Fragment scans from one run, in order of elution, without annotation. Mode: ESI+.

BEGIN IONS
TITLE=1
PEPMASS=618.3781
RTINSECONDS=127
88.1141 56
531.2755 4
618.3761 100
END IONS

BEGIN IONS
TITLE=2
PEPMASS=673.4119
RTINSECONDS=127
89.0600 4
133.0862 8
143.1184 15
143.1549 100
177.1112 8
459.2803 25
460.2805 32
490.3532 4
614.3552 4
656.5132 5
673.4130 50
END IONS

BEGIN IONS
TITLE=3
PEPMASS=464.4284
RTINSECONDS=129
88.1136 59
155.0060 5
161.0970 4
171.1384 100
173.0235 4
281.2184 4
292.2997 96
310.3088 56
345.2013 3
390.2731 16
401.3430 6
411.3284 12
429.3343 15
446.3034 45
447.3327 12
447.3521 6
462.9090 9
464.4259 59
END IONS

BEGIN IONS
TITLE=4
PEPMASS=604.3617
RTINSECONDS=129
74.0987 12
119.0875 2
133.0664 1
146.9851 2
184.0760 1
235.1551 1
279.2279 1
307.1223 1
341.3034 2
487.2770 7
531.2740 7
546.3530 17
569.4202 1
604.3594 100
END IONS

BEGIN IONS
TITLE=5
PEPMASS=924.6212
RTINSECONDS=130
195.1227 30
377.3253 55
394.3520 100
531.2690 5
924.6174 21
END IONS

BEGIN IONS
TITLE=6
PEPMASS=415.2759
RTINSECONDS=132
295.1945 100
355.2173 13
355.2515 5
415.2811 24
END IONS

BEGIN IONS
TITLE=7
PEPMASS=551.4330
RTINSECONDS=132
119.0861 9
120.0891 5
295.1945 100
491.3127 3
534.2842 56
551.4337 81
END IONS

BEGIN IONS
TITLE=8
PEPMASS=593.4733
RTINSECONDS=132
279.2285 2
280.2335 2
295.1961 4
296.1969 2
319.1897 1
339.2467 1
355.2826 3
533.3479 4
540.4485 2
552.2310 3
552.4402 4
557.4622 2
558.4550 9
575.4657 6
575.4962 2
576.4655 5
591.4662 1
593.4733 100
END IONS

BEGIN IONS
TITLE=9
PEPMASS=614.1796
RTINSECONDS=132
496.1538 1
532.3386 1
553.2641 1
554.2573 16
554.4436 1
555.1688 11
556.2697 1
561.4949 1
573.2023 1
573.2288 1
578.4959 1
579.4907 5
597.5082 2
612.2321 1
614.1807 100
END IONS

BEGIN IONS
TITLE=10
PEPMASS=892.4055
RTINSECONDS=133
519.1453 4
592.1711 11
636.1617 85
654.1769 5
832.6274 3
892.4033 100
END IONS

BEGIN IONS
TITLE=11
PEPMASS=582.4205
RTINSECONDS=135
184.0733 11
506.3595 6
524.3708 100
582.4229 14
END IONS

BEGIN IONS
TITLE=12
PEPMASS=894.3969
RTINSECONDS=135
521.1375 7
594.1680 12
638.1571 97
656.1701 7
894.3981 100
END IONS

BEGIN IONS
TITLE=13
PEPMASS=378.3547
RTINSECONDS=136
84.0844 8
88.1192 4
89.0592 8
145.1205 3
151.0968 37
233.1407 2
238.1564 6
256.9654 6
266.9908 2
279.0923 26
295.1735 18
296.1982 7
297.0137 4
318.1877 5
319.2119 7
343.2369 17
361.2167 19
378.3518 100
END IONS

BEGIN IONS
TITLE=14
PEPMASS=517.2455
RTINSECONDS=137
237.1454 14
239.1613 5
241.0663 7
271.2081 5
279.1127 10
297.1213 6
349.0592 6
405.1251 35
434.2360 4
458.2847 3
461.1830 100
END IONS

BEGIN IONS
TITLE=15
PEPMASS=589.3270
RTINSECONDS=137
59.0633 13
119.0866 1
531.2641 1
547.3594 1
587.5503 1
589.3267 100
END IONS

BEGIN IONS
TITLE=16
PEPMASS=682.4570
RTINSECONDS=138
104.1093 9
203.0086 6
487.2716 7
505.1691 5
506.2939 6
524.3684 8
546.3371 10
554.3348 76
554.8351 4
562.3214 18
605.2094 4
614.1589 8
620.2888 11
622.1847 30
622.2699 11
622.3371 100
664.2432 10
682.4570 21
END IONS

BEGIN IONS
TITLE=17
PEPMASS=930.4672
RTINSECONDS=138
616.1744 100
674.2265 30
930.4627 13
END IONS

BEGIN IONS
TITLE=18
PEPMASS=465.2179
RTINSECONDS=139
119.0852 7
131.0853 3
197.0715 6
209.1368 4
220.1245 48
223.1485 24
225.0713 6
235.1490 100
237.1669 20
251.1315 3
281.1118 13
313.1422 15
331.1479 93
361.2019 5
465.2186 28
END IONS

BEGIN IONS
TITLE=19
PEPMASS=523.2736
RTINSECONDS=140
59.0644 12
109.1032 2
184.0807 6
207.1168 1
235.1549 2
251.2034 4
331.1410 1
403.2066 5
463.2603 5
465.3283 5
505.4247 13
506.3501 5
506.3802 7
523.2758 100
END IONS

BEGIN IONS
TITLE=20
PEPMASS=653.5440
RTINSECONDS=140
59.0627 10
59.0720 2
123.0881 1
184.0754 4
524.3585 2
524.3770 2
553.2697 1
580.2291 4
633.4376 2
635.4221 1
636.2947 4
636.3938 2
653.5431 100
END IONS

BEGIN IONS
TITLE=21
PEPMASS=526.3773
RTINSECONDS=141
86.0974 1
104.1077 3
105.1108 1
125.0000 1
184.0731 15
185.0752 7
186.0770 5
343.3130 1
449.2921 1
508.3652 10
526.3752 100
END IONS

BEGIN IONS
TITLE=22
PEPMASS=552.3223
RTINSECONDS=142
88.1137 26
119.0879 2
184.0733 6
220.1241 2
235.1454 6
237.1622 2
286.1151 2
331.1528 3
449.2729 2
455.1342 3
465.2222 2
506.3501 3
511.1902 2
511.2126 2
517.4191 3
535.2678 2
535.2905 5
552.3231 100
END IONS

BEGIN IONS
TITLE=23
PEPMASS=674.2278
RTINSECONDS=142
614.1802 100
616.1761 47
674.2269 10
END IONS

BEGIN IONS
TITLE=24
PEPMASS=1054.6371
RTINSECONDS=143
524.3699 100
1054.6392 12
END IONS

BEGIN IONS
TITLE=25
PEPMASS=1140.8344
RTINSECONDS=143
487.2780 5
546.3519 100
1140.8369 70
END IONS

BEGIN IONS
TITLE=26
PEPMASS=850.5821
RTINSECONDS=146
465.2367 12
487.2821 9
546.3503 50
568.3356 6
667.4554 2
791.4410 2
850.5872 100
END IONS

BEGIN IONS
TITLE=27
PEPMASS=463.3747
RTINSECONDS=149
165.0898 8
403.2144 98
404.2180 5
427.3431 11
427.3675 9
445.3724 8
463.3767 100
END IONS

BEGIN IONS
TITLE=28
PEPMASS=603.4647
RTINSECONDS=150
59.0641 3
101.1055 3
321.2112 100
567.3856 3
603.4621 94
END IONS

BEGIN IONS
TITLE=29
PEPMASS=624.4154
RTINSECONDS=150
59.0629 35
59.0730 4
165.0918 1
184.0702 3
259.0084 5
276.8904 3
419.3324 5
526.2753 14
562.3472 4
564.3455 13
606.4634 15
607.3500 4
607.4618 9
607.4847 8
617.4809 2
624.4197 100
END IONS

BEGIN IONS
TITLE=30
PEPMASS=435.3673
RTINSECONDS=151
84.0805 4
89.0643 8
117.0102 7
133.0841 15
165.0270 12
183.0415 12
195.1270 4
229.0016 54
239.1509 71
352.1926 21
352.2443 9
375.2233 9
375.2391 3
375.3007 3
379.0985 6
435.3612 100
END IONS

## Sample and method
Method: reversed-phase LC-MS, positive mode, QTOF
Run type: pooled QC
Title: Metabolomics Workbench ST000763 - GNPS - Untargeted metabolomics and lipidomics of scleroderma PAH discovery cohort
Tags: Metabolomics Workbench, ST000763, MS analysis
